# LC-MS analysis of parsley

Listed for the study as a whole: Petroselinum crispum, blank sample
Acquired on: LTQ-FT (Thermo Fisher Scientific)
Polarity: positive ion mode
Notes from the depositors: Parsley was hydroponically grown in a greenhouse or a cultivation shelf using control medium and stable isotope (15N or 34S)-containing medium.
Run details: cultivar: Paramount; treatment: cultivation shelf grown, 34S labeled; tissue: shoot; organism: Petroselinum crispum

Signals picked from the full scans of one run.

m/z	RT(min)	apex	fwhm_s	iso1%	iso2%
367.1962	39.94	3.6e4	16	26	-
556.2390	40.07	1.0e5	18	31	-
757.2188	40.13	5.6e4	12	36	-
614.3247	40.13	4.9e4	9	-	-
691.1141	40.13	4.2e4	14	-	-
441.2329	40.13	4.1e4	14	25	-
447.2224	40.13	3.7e4	14	26	-
482.2596	40.16	9.4e4	16	21	-
345.1543	40.19	6.1e4	14	14	-
783.1307	40.19	5.4e4	18	32	9
725.3228	40.22	4.9e4	10	33	-
861.4334	40.22	4.6e4	14	41	15
380.1914	40.24	5.5e4	18	20	-
552.9076	40.24	4.3e4	19	-	-
691.1289	40.24	4.0e4	14	-	-
552.9000	40.27	3.8e4	16	-	-
706.2346	40.39	5.3e4	11	-	-
691.1008	40.39	4.2e4	42	-	-
629.2651	40.42	9.9e4	18	30	-
450.1970	40.45	7.6e4	16	21	-
570.3184	40.48	5.3e4	9	-	-
465.2331	40.51	9.7e4	14	19	-
631.2598	40.51	9.5e4	18	33	-
430.1343	40.51	5.8e4	24	19	-
361.0894	40.51	4.3e4	26	17	-
683.2162	40.51	4.0e4	22	29	-
553.1768	40.51	3.9e4	22	-	-
614.3166	40.54	5.1e4	13	-	-
552.8895	40.54	4.9e4	18	-	-
662.2866	40.57	1.3e5	22	29	-
571.1869	40.57	1.1e5	24	24	-
340.1026	40.57	4.9e4	31	-	-
497.1137	40.57	4.3e4	14	22	-
456.2439	40.63	7.1e4	13	17	-
669.2968	40.63	5.5e4	20	31	-
614.2914	40.63	4.6e4	7	-	-
552.8637	40.63	4.2e4	13	-	-
614.3107	40.66	5.2e4	11	-	-
497.1139	40.66	4.6e4	6	-	-
552.8827	40.66	4.3e4	16	-	-
607.2023	40.73	4.6e4	31	-	-
521.2592	40.73	3.8e4	13	23	-
691.1199	40.76	4.0e4	9	-	-
552.8976	40.76	3.9e4	11	-	-
843.2187	40.85	5.5e4	15	35	29
517.2280	40.88	5.4e4	13	22	-
614.3061	40.91	4.3e4	11	-	-
465.2330	40.94	5.8e4	17	25	-
609.2755	40.97	6.7e4	15	31	-
323.2063	40.97	6.2e4	13	-	-
472.2752	40.97	4.1e4	35	26	-
502.2857	41.00	1.4e5	15	19	-
495.1838	41.00	6.3e4	13	-	-
385.1856	41.07	6.5e4	15	21	-
513.1603	41.07	5.9e4	21	-	-
530.1869	41.07	4.9e4	19	25	-
480.2438	41.07	4.5e4	19	19	-
441.1965	41.10	9.8e4	16	19	-
458.2232	41.10	9.6e4	14	19	-
339.0921	41.10	9.6e4	16	15	-
881.3863	41.10	6.5e4	12	45	-
425.1442	41.10	6.2e4	20	23	-
339.1073	41.10	5.6e4	29	19	-
415.1234	41.20	5.3e4	28	24	-
691.1320	41.20	3.7e4	18	-	-
432.1500	41.23	4.2e4	26	23	-
542.2597	41.23	4.0e4	14	28	-
614.3147	41.23	3.8e4	14	-	-
373.1128	41.27	8.1e4	22	16	-
533.2593	41.27	4.5e4	14	32	-
363.1802	41.27	4.3e4	16	19	-
323.2064	41.30	4.4e4	20	-	-
681.1663	41.37	1.1e5	16	27	-
507.2072	41.37	6.3e4	14	22	-
570.2756	41.37	6.2e4	14	30	-
614.3139	41.37	3.7e4	22	-	-
552.9036	41.43	4.1e4	28	-	-
550.1390	41.47	1.3e5	14	22	-
465.2329	41.56	7.6e4	14	23	7
467.2485	41.56	7.0e4	14	27	-
482.2595	41.56	6.7e4	14	22	-
691.1325	41.56	3.7e4	12	-	-
389.2169	41.60	4.6e4	18	-	-
547.2386	41.63	5.1e4	14	23	-
327.1073	41.70	1.1e5	10	-	-
614.3204	41.70	7.0e4	24	-	-
425.1443	41.70	6.6e4	15	27	-
542.2443	41.70	5.1e4	15	24	-
659.2910	41.70	4.4e4	11	39	-
363.1649	41.73	8.9e4	15	19	-
691.1071	41.73	5.9e4	35	-	-
325.1125	41.73	4.6e4	13	-	-
751.2449	41.73	4.0e4	13	49	-
707.1274	41.76	5.8e4	27	32	20
489.1600	41.76	5.7e4	9	-	-
614.3504	41.76	5.4e4	7	-	-
552.9161	41.76	4.8e4	7	-	-
691.1634	41.76	4.7e4	23	-	-
691.1420	41.76	4.6e4	12	-	-
677.1656	41.79	5.0e4	29	33	-
